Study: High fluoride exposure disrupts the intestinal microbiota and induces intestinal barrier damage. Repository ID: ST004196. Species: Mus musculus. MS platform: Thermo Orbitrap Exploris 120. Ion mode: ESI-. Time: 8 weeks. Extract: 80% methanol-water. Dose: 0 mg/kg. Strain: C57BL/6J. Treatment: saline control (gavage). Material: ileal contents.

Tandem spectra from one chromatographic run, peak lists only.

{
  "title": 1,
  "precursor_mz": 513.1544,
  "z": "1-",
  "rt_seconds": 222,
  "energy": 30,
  "data": [[79.957,5],[343.202,5],[361.212,6],[387.192,7],[389.207,100],[513.153,6]]
}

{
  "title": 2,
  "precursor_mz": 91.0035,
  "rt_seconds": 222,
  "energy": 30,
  "data": [[44.998,100]]
}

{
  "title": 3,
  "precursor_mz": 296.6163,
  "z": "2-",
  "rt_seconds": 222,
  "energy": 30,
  "data": [[74.025,2],[78.959,1],[79.957,1],[80.965,1],[96.960,5],[116.035,2],[252.126,1],[279.160,1],[296.616,100],[496.275,3],[497.275,1],[512.268,1],[514.283,1]]
}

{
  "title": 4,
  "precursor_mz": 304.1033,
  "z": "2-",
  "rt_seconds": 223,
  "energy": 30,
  "data": [[75.009,21],[79.957,67],[80.702,19],[80.965,100],[82.530,17],[96.960,20],[115.733,19],[125.874,28],[183.487,20],[209.498,20],[224.101,19],[241.108,63],[353.219,20],[440.296,22],[517.865,20]]
}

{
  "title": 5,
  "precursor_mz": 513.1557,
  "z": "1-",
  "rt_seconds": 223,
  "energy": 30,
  "data": [[79.957,5],[343.201,6],[346.151,5],[361.212,6],[387.191,7],[389.207,100],[426.108,5],[433.184,4]]
}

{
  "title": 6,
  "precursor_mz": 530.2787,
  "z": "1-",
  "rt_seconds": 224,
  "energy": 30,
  "data": [[58.921,4],[530.277,100]]
}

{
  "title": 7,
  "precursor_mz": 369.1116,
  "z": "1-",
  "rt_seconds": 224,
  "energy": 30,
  "data": [[80.965,10],[81.953,4],[167.108,5],[245.036,14],[246.039,23],[247.033,100],[289.155,4]]
}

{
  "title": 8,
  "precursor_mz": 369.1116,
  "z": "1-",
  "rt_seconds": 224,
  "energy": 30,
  "data": [[79.957,4],[80.965,10],[167.107,4],[245.036,14],[246.039,21],[247.032,100]]
}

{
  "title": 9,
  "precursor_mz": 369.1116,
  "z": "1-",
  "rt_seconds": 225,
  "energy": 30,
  "data": [[79.957,19],[80.965,29],[124.076,6],[167.107,4],[245.036,16],[245.165,21],[246.039,26],[247.032,100],[247.182,5],[291.171,94]]
}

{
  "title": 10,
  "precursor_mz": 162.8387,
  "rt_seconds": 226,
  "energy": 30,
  "data": [[91.055,69],[119.050,13],[162.839,100]]
}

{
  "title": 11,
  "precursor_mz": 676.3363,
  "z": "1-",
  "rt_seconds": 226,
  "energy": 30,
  "data": [[75.150,4],[676.335,100]]
}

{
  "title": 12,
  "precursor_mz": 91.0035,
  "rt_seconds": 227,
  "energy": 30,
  "data": [[44.998,100]]
}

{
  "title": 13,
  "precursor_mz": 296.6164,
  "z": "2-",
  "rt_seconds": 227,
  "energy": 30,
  "data": [[79.957,1],[80.965,1],[96.960,4],[296.616,100],[496.273,3],[497.277,1]]
}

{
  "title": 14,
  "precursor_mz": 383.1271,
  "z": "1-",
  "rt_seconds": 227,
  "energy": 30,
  "data": [[79.957,5],[80.965,12],[81.953,4],[82.961,10],[124.077,36],[125.080,8],[134.097,4],[257.165,100],[258.169,27],[259.173,34]]
}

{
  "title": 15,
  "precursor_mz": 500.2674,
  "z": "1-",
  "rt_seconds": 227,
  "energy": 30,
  "data": [[500.074,1],[500.112,1],[500.266,100],[500.420,1],[500.459,1]]
}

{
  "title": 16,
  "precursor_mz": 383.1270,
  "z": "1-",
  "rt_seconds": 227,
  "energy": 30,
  "data": [[79.957,4],[80.965,12],[81.953,4],[82.961,10],[124.077,36],[125.080,8],[134.097,4],[257.165,100],[258.169,29],[259.173,33]]
}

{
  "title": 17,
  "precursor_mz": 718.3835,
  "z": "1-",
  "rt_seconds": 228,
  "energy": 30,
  "data": [[500.267,100],[501.270,7]]
}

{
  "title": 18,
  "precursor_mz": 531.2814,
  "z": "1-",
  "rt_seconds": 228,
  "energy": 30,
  "data": [[58.921,1],[59.032,4],[124.007,1],[166.018,1],[531.280,100]]
}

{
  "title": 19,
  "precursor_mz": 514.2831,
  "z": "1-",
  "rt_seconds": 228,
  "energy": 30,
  "data": [[57.144,4],[514.283,100]]
}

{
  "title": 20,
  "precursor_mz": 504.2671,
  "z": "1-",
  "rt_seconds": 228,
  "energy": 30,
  "data": [[55.920,1],[56.031,3],[504.272,100]]
}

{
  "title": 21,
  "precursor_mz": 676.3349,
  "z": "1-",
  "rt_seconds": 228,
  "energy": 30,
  "data": [[80.965,1],[125.986,1],[676.335,100]]
}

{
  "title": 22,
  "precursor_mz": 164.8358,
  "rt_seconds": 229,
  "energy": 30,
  "data": [[119.050,26],[121.029,16],[121.066,100],[147.045,40],[164.836,84]]
}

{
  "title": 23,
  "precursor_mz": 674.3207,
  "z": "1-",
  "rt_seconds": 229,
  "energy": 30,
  "data": [[74.926,4],[498.288,5],[674.320,100]]
}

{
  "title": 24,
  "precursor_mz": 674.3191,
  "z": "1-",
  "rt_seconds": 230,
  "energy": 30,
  "data": [[74.926,4],[498.289,5],[674.320,100]]
}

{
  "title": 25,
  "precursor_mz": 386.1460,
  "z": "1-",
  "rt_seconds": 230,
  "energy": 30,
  "data": [[80.965,13],[134.097,8],[135.101,5],[258.169,4],[259.181,24],[260.184,100],[386.146,33]]
}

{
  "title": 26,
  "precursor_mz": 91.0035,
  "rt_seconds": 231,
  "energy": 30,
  "data": [[44.998,100]]
}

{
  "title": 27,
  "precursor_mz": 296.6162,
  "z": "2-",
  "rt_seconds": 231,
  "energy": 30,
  "data": [[96.960,3],[296.616,100],[496.273,3],[497.277,1]]
}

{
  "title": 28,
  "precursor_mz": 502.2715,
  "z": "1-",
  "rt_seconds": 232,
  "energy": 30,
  "data": [[55.809,3],[61.988,1],[502.269,100]]
}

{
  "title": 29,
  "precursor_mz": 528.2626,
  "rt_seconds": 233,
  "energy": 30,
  "data": [[446.266,1],[528.261,100]]
}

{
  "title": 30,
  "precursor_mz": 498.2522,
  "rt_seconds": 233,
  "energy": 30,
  "data": [[80.965,1],[149.061,1],[151.040,3],[271.097,5],[498.251,100]]
}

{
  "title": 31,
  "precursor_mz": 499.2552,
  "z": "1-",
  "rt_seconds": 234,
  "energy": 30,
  "data": [[149.061,1],[151.040,3],[271.097,4],[499.254,100]]
}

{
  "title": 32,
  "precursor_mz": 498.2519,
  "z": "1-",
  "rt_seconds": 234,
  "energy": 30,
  "data": [[61.988,69],[80.965,76],[96.960,97],[125.060,41],[125.070,86],[151.040,100],[219.845,36],[271.098,48],[272.100,98],[375.188,34]]
}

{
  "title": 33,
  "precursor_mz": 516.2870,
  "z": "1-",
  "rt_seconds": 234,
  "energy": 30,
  "data": [[61.988,1],[80.965,1],[124.007,1],[168.013,1],[516.284,100]]
}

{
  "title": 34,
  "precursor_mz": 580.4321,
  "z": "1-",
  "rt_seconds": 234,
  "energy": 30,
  "data": [[61.988,8],[80.965,11],[152.996,26],[165.929,6],[289.951,7],[475.711,7],[493.326,19],[500.280,12],[512.268,100],[513.266,16],[529.993,8],[534.423,18],[535.329,9],[542.328,8]]
}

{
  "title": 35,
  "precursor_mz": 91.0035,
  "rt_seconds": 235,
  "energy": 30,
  "data": [[44.998,100]]
}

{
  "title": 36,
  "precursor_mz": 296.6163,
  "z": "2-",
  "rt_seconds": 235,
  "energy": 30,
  "data": [[96.960,3],[296.616,100],[496.273,3],[497.276,1]]
}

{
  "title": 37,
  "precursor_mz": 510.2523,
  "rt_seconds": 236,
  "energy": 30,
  "data": [[56.696,4],[510.251,100]]
}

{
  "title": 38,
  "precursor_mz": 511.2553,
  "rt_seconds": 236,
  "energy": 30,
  "data": [[56.920,1],[80.965,1],[152.996,1],[218.118,2],[262.107,1],[387.191,1],[511.254,100]]
}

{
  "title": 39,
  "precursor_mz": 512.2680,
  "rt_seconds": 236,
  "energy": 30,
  "data": [[56.920,4],[512.266,100]]
}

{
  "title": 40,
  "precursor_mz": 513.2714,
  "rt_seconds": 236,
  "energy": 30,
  "data": [[56.920,1],[57.031,4],[80.965,1],[124.008,1],[166.018,1],[389.205,3],[467.336,1],[513.270,100]]
}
